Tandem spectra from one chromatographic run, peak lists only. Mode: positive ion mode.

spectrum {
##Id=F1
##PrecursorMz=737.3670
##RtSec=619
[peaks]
86.095 ... 3
101.069 ... 100
102.071 ... 5
162.178 ... 4
184.074 ... 55
189.168 ... 4
307.283 ... 3
337.269 ... 3
565.524 ... 3
581.245 ... 8
591.687 ... 4
607.367 ... 3
637.302 ... 13
638.327 ... 3
656.181 ... 3
727.218 ... 4
727.373 ... 4
734.587 ... 6
735.448 ... 3
735.520 ... 9
735.617 ... 6
}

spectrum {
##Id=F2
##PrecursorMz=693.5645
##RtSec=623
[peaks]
111.104 ... 3
181.084 ... 3
184.068 ... 4
313.261 ... 4
331.008 ... 3
336.197 ... 3
351.161 ... 3
353.260 ... 5
353.352 ... 2
422.390 ... 3
429.830 ... 3
438.713 ... 3
468.240 ... 3
472.884 ... 3
523.943 ... 3
571.263 ... 2
581.255 ... 4
631.303 ... 3
634.439 ... 3
637.299 ... 9
638.314 ... 3
657.540 ... 2
659.294 ... 4
690.537 ... 7
691.339 ... 3
691.440 ... 3
691.533 ... 3
693.564 ... 100
}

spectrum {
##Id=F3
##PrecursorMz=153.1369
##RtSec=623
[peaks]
92.902 ... 4
131.948 ... 6
131.973 ... 5
153.137 ... 100
}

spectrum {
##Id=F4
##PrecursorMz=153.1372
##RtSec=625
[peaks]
107.958 ... 5
110.069 ... 17
125.962 ... 13
148.974 ... 7
153.138 ... 100
}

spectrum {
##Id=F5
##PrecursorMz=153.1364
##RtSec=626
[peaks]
95.058 ... 18
124.083 ... 5
153.137 ... 100
}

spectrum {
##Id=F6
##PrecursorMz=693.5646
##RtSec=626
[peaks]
101.064 ... 4
121.100 ... 8
122.027 ... 4
153.051 ... 4
163.058 ... 4
184.072 ... 24
213.008 ... 6
239.236 ... 4
253.968 ... 5
314.276 ... 6
321.065 ... 4
353.264 ... 9
407.204 ... 4
426.317 ... 4
439.296 ... 5
447.317 ... 4
581.440 ... 4
617.419 ... 6
618.692 ... 5
622.829 ... 6
646.175 ... 4
647.785 ... 5
677.551 ... 4
690.581 ... 8
691.463 ... 11
691.512 ... 4
691.599 ... 4
693.565 ... 100
}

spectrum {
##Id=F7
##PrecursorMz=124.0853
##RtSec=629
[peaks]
115.958 ... 2
124.085 ... 100
}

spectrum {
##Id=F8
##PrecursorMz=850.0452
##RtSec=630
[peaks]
98.982 ... 6
119.085 ... 8
165.158 ... 6
184.073 ... 8
210.925 ... 6
236.964 ... 9
292.305 ... 7
306.277 ... 6
313.267 ... 6
338.742 ... 6
385.278 ... 16
507.240 ... 7
563.960 ... 9
588.543 ... 6
630.256 ... 6
648.444 ... 7
669.263 ... 9
675.977 ... 11
695.999 ... 7
785.357 ... 6
800.399 ... 6
807.997 ... 100
809.022 ... 13
833.490 ... 6
837.993 ... 7
846.107 ... 8
847.546 ... 11
850.045 ... 32
}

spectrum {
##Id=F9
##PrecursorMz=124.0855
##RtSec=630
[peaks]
84.041 ... 5
84.958 ... 2
121.035 ... 4
124.085 ... 100
}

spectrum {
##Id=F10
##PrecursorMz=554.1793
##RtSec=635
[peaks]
167.054 ... 15
207.029 ... 17
209.037 ... 16
223.063 ... 84
225.045 ... 86
226.042 ... 19
226.083 ... 19
243.018 ... 24
281.054 ... 41
285.253 ... 17
286.032 ... 19
297.087 ... 28
299.065 ... 48
299.311 ... 21
300.062 ... 23
301.056 ... 21
313.206 ... 17
355.069 ... 48
355.268 ... 15
357.066 ... 36
371.100 ... 100
372.099 ... 28
373.085 ... 19
377.273 ... 16
378.302 ... 32
529.002 ... 22
537.508 ... 23
552.538 ... 50
}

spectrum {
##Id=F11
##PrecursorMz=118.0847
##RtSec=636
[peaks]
96.937 ... 9
118.084 ... 100
}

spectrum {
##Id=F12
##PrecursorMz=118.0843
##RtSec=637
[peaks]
76.929 ... 7
91.055 ... 6
94.940 ... 4
98.945 ... 4
118.085 ... 100
}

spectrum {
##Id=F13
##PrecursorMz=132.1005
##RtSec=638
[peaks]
86.094 ... 100
90.902 ... 5
100.006 ... 8
112.013 ... 15
115.960 ... 16
121.966 ... 74
122.963 ... 5
123.963 ... 22
132.099 ... 56
}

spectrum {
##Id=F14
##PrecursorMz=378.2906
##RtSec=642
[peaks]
95.082 ... 12
98.102 ... 5
109.101 ... 4
112.026 ... 6
127.150 ... 5
130.997 ... 10
132.003 ... 5
133.036 ... 4
149.013 ... 16
210.092 ... 5
217.035 ... 6
223.045 ... 6
245.160 ... 9
254.166 ... 6
267.272 ... 8
268.269 ... 3
341.240 ... 26
341.302 ... 37
342.241 ... 7
342.309 ... 4
343.317 ... 5
344.728 ... 3
359.248 ... 35
359.318 ... 12
360.249 ... 8
360.317 ... 7
376.295 ... 4
378.291 ... 100
}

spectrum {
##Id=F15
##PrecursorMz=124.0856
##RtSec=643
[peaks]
80.050 ... 6
82.923 ... 4
84.042 ... 6
121.967 ... 6
124.085 ... 100
}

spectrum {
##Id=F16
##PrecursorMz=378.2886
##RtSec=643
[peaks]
85.080 ... 7
85.100 ... 6
100.994 ... 8
109.096 ... 8
112.027 ... 9
131.001 ... 5
145.124 ... 5
149.013 ... 6
151.152 ... 6
181.055 ... 5
182.157 ... 5
223.047 ... 6
223.146 ... 5
226.154 ... 6
247.020 ... 5
260.809 ... 7
267.273 ... 18
268.270 ... 6
339.183 ... 6
341.233 ... 10
341.309 ... 33
350.287 ... 6
353.140 ... 6
359.243 ... 20
359.315 ... 16
360.258 ... 8
360.320 ... 6
378.289 ... 100
}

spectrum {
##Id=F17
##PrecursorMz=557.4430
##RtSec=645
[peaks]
131.002 ... 3
149.004 ... 8
156.068 ... 3
223.052 ... 5
225.041 ... 7
245.162 ... 8
341.229 ... 10
355.051 ... 5
359.241 ... 16
376.208 ... 3
378.234 ... 4
378.290 ... 100
378.791 ... 34
379.782 ... 8
387.796 ... 6
415.274 ... 8
503.165 ... 3
522.341 ... 4
532.052 ... 4
536.539 ... 4
554.423 ... 3
554.512 ... 5
554.549 ... 9
557.447 ... 48
}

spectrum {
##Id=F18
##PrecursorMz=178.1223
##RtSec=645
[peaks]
94.898 ... 5
119.047 ... 10
121.054 ... 13
159.928 ... 8
178.120 ... 100
}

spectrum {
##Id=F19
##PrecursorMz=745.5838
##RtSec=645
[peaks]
184.073 ... 100
185.076 ... 8
186.077 ... 5
267.263 ... 18
341.308 ... 17
342.317 ... 5
359.313 ... 5
381.300 ... 8
382.307 ... 11
383.301 ... 21
387.274 ... 14
387.780 ... 13
388.275 ... 10
388.776 ... 8
433.252 ... 7
489.274 ... 9
491.259 ... 6
507.283 ... 11
565.433 ... 13
565.930 ... 7
566.430 ... 34
566.938 ... 34
567.429 ... 26
567.928 ... 10
568.434 ... 6
741.569 ... 6
742.589 ... 18
743.597 ... 10
}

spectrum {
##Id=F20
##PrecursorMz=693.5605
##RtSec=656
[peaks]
105.043 ... 2
117.054 ... 2
124.998 ... 2
178.143 ... 3
184.073 ... 4
240.869 ... 2
313.242 ... 2
313.274 ... 2
316.165 ... 2
321.179 ... 2
353.263 ... 5
365.274 ... 2
509.476 ... 2
523.797 ... 2
548.718 ... 2
567.422 ... 2
569.355 ... 2
599.790 ... 2
624.591 ... 2
639.799 ... 3
686.712 ... 3
689.974 ... 2
690.572 ... 3
691.402 ... 2
691.460 ... 5
691.493 ... 4
691.724 ... 2
693.563 ... 100
}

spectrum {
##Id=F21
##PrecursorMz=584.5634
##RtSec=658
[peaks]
80.046 ... 6
83.082 ... 10
85.097 ... 16
142.052 ... 7
198.082 ... 7
219.189 ... 7
235.187 ... 7
241.250 ... 14
284.294 ... 6
300.295 ... 8
311.119 ... 7
316.022 ... 7
326.304 ... 5
327.297 ... 5
397.375 ... 8
400.254 ... 6
471.302 ... 6
481.715 ... 5
565.967 ... 6
566.019 ... 7
578.382 ... 11
581.355 ... 12
581.544 ... 6
582.321 ... 6
582.378 ... 11
582.552 ... 6
583.029 ... 6
584.563 ... 100
}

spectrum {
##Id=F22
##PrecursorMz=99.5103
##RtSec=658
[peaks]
78.994 ... 39
87.000 ... 30
88.003 ... 89
89.000 ... 38
96.005 ... 33
97.007 ... 100
98.004 ... 33
}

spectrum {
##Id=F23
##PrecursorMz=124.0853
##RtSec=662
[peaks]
102.965 ... 2
105.949 ... 2
107.062 ... 2
115.961 ... 2
116.969 ... 2
124.085 ... 100
}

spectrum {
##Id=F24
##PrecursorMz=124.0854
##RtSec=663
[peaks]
115.928 ... 3
115.967 ... 5
124.085 ... 100
}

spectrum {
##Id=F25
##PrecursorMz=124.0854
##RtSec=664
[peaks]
84.041 ... 2
115.959 ... 3
124.084 ... 100
}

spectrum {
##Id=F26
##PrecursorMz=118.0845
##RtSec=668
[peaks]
94.939 ... 17
118.084 ... 100
}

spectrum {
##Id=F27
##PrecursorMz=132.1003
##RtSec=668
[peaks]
86.057 ... 5
86.094 ... 59
98.998 ... 7
100.010 ... 5
100.940 ... 5
109.017 ... 6
111.020 ... 7
115.963 ... 8
116.973 ... 5
120.023 ... 12
121.021 ... 5
121.964 ... 100
123.954 ... 7
126.965 ... 4
132.099 ... 64
}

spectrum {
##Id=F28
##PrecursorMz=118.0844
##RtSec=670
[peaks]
76.928 ... 5
105.019 ... 5
108.006 ... 4
118.083 ... 100
}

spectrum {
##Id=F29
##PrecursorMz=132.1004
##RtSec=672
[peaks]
74.935 ... 7
86.094 ... 100
88.001 ... 7
97.004 ... 7
103.954 ... 7
111.018 ... 4
115.071 ... 7
115.961 ... 15
120.966 ... 4
121.964 ... 90
122.072 ... 4
122.102 ... 4
132.099 ... 86
}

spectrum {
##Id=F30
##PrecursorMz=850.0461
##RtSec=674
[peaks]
153.017 ... 11
184.074 ... 33
297.136 ... 14
299.255 ... 33
306.198 ... 14
319.930 ... 11
419.997 ... 19
456.315 ... 12
545.090 ... 12
566.851 ... 11
591.538 ... 12
593.532 ... 12
633.581 ... 10
648.417 ... 11
670.651 ... 11
675.977 ... 19
684.649 ... 15
695.551 ... 13
705.516 ... 14
803.546 ... 15
807.989 ... 100
808.093 ... 14
808.961 ... 22
809.006 ... 19
811.411 ... 17
834.041 ... 12
846.544 ... 18
850.050 ... 26
}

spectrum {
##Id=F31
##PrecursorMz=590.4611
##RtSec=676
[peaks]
82.071 ... 28
133.083 ... 22
158.019 ... 29
173.055 ... 20
184.154 ... 21
199.070 ... 17
223.131 ... 36
232.107 ... 22
261.181 ... 20
270.269 ... 18
292.136 ... 30
294.112 ... 37
295.105 ... 20
300.272 ... 20
308.127 ... 100
321.924 ... 28
322.147 ... 46
334.249 ... 29
346.243 ... 18
355.822 ... 23
421.245 ... 19
426.270 ... 23
490.937 ... 30
548.226 ... 25
574.424 ... 18
587.543 ... 47
588.468 ... 35
588.536 ... 30
}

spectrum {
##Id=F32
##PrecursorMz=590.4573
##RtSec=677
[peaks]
145.088 ... 5
173.104 ... 5
188.148 ... 6
207.085 ... 6
225.116 ... 4
228.098 ... 6
240.098 ... 5
275.930 ... 4
276.991 ... 5
293.089 ... 8
294.112 ... 5
295.115 ... 9
308.128 ... 16
311.786 ... 5
322.060 ... 6
364.188 ... 7
378.215 ... 6
392.221 ... 11
393.289 ... 4
433.304 ... 5
435.273 ... 7
437.281 ... 5
476.317 ... 7
521.484 ... 5
534.841 ... 4
587.424 ... 6
587.538 ... 23
590.460 ... 100
}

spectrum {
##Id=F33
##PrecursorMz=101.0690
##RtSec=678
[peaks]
76.927 ... 4
89.000 ... 6
98.003 ... 26
101.068 ... 100
}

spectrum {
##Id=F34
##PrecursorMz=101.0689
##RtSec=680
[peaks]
97.510 ... 7
101.069 ... 100
}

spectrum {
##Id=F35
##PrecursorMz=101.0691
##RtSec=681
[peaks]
98.004 ... 37
99.003 ... 6
101.070 ... 100
}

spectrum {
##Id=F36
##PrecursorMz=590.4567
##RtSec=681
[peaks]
95.085 ... 6
145.078 ... 4
209.059 ... 5
256.095 ... 5
280.236 ... 4
282.271 ... 5
293.111 ... 8
294.113 ... 15
308.128 ... 25
308.292 ... 4
309.134 ... 5
322.151 ... 7
345.318 ... 5
350.184 ... 5
364.194 ... 8
406.242 ... 11
448.324 ... 6
460.818 ... 5
462.306 ... 7
520.510 ... 5
560.401 ... 6
587.400 ... 5
587.532 ... 21
587.574 ... 6
588.266 ... 5
588.445 ... 13
588.538 ... 31
590.457 ... 100
}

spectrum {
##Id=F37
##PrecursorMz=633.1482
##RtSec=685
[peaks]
168.086 ... 7
191.987 ... 6
211.084 ... 6
223.063 ... 8
224.067 ... 10
234.152 ... 7
242.847 ... 8
256.260 ... 9
283.040 ... 11
287.001 ... 9
300.069 ... 6
305.012 ... 6
355.079 ... 12
356.080 ... 16
357.065 ... 12
359.069 ... 8
360.033 ... 7
371.103 ... 15
372.110 ... 13
373.085 ... 7
373.108 ... 8
374.093 ... 7
375.102 ... 6
445.125 ... 10
514.007 ... 6
630.187 ... 6
631.618 ... 11
633.151 ... 100
}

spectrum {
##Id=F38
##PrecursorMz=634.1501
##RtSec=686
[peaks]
224.065 ... 9
225.042 ... 7
226.048 ... 5
226.075 ... 5
227.038 ... 5
267.026 ... 5
270.003 ... 6
278.838 ... 5
284.035 ... 5
285.020 ... 11
286.003 ... 5
300.058 ... 5
308.380 ... 5
355.073 ... 11
356.071 ... 6
357.065 ... 9
358.069 ... 12
359.068 ... 8
373.103 ... 11
374.097 ... 13
398.853 ... 7
441.731 ... 6
495.506 ... 5
520.241 ... 5
523.806 ... 6
620.455 ... 5
631.608 ... 10
634.152 ... 100
}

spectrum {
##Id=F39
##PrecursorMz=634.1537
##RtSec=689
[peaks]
142.116 ... 8
149.132 ... 9
159.962 ... 8
162.062 ... 8
186.075 ... 10
227.039 ... 11
227.103 ... 10
228.054 ... 9
260.089 ... 9
267.278 ... 9
268.135 ... 9
281.014 ... 9
300.060 ... 8
301.064 ... 11
303.058 ... 10
313.187 ... 8
357.066 ... 12
359.051 ... 8
365.347 ... 8
373.082 ... 13
373.129 ... 17
433.088 ... 9
456.949 ... 13
479.322 ... 11
621.661 ... 12
631.534 ... 12
631.610 ... 11
634.148 ... 100
}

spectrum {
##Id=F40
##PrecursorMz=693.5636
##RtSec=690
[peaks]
81.069 ... 2
117.091 ... 3
179.038 ... 2
184.071 ... 3
227.124 ... 2
265.138 ... 2
299.258 ... 2
300.297 ... 1
303.230 ... 1
313.271 ... 2
391.197 ... 1
540.342 ... 1
550.553 ... 2
551.500 ... 3
552.453 ... 2
570.019 ... 2
597.802 ... 2
615.642 ... 2
618.271 ... 1
633.647 ... 1
674.566 ... 2
690.479 ... 2
690.603 ... 2
691.463 ... 3
691.531 ... 2
691.580 ... 2
691.612 ... 1
693.565 ... 100
}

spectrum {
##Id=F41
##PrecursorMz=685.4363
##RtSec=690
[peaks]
149.132 ... 8
215.145 ... 7
239.244 ... 4
273.069 ... 5
280.004 ... 4
280.265 ... 4
300.294 ... 10
306.284 ... 4
313.283 ... 4
340.314 ... 5
341.297 ... 4
366.139 ... 4
383.221 ... 6
411.340 ... 4
449.016 ... 4
477.146 ... 4
548.513 ... 4
549.530 ... 4
584.898 ... 4
658.751 ... 5
663.517 ... 4
664.649 ... 5
669.567 ... 4
679.301 ... 4
682.612 ... 6
683.433 ... 4
683.606 ... 6
685.436 ... 100
}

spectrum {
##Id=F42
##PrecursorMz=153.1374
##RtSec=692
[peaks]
135.905 ... 6
136.088 ... 13
153.136 ... 100
}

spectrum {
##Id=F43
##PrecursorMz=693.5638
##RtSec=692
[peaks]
124.995 ... 2
133.968 ... 2
153.124 ... 2
175.131 ... 2
184.075 ... 4
202.960 ... 2
211.203 ... 1
282.275 ... 2
298.264 ... 2
348.777 ... 2
359.220 ... 2
379.280 ... 2
387.110 ... 3
390.359 ... 2
406.291 ... 2
421.722 ... 2
478.218 ... 1
509.290 ... 1
555.503 ... 2
586.529 ... 2
603.188 ... 2
604.484 ... 2
633.165 ... 2
644.528 ... 2
672.619 ... 1
675.493 ... 1
691.480 ... 4
693.565 ... 100
}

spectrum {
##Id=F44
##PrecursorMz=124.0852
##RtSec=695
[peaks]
83.059 ... 3
84.053 ... 3
115.961 ... 1
124.085 ... 100
}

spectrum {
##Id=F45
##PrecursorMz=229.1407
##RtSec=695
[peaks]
130.088 ... 12
145.953 ... 20
163.965 ... 11
181.975 ... 14
186.945 ... 22
186.959 ... 24
186.987 ... 26
189.983 ... 18
211.123 ... 21
213.123 ... 17
229.141 ... 100
}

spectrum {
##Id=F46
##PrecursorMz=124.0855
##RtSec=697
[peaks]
83.058 ... 2
115.961 ... 4
124.085 ... 100
}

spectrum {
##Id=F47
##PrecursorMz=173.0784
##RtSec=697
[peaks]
114.972 ... 4
116.970 ... 10
130.060 ... 26
151.938 ... 16
173.077 ... 100
}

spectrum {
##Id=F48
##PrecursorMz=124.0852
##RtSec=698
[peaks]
82.062 ... 2
89.993 ... 2
107.060 ... 3
115.962 ... 2
124.085 ... 100
}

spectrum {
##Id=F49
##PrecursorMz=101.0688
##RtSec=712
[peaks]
89.001 ... 11
98.004 ... 11
98.994 ... 6
101.068 ... 100
}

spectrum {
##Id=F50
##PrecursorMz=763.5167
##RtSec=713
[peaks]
101.069 ... 100
102.072 ... 5
184.072 ... 54
185.074 ... 3
337.266 ... 3
464.277 ... 4
665.435 ... 3
693.574 ... 5
760.580 ... 8
761.596 ... 4
}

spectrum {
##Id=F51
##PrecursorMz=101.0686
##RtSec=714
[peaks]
79.989 ... 8
89.000 ... 8
98.003 ... 7
101.068 ... 100
}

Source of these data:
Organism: Mus musculus
Instrument: maXis
Health: NASH, no IgA
Method: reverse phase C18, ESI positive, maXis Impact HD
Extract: ethanol-water (9:1)
Antibiotics: none
Treatment: normal chow diet
Time: 6 months
Strain: C57Bl/6
Genotype: Iga knockout
Material: feces
Project: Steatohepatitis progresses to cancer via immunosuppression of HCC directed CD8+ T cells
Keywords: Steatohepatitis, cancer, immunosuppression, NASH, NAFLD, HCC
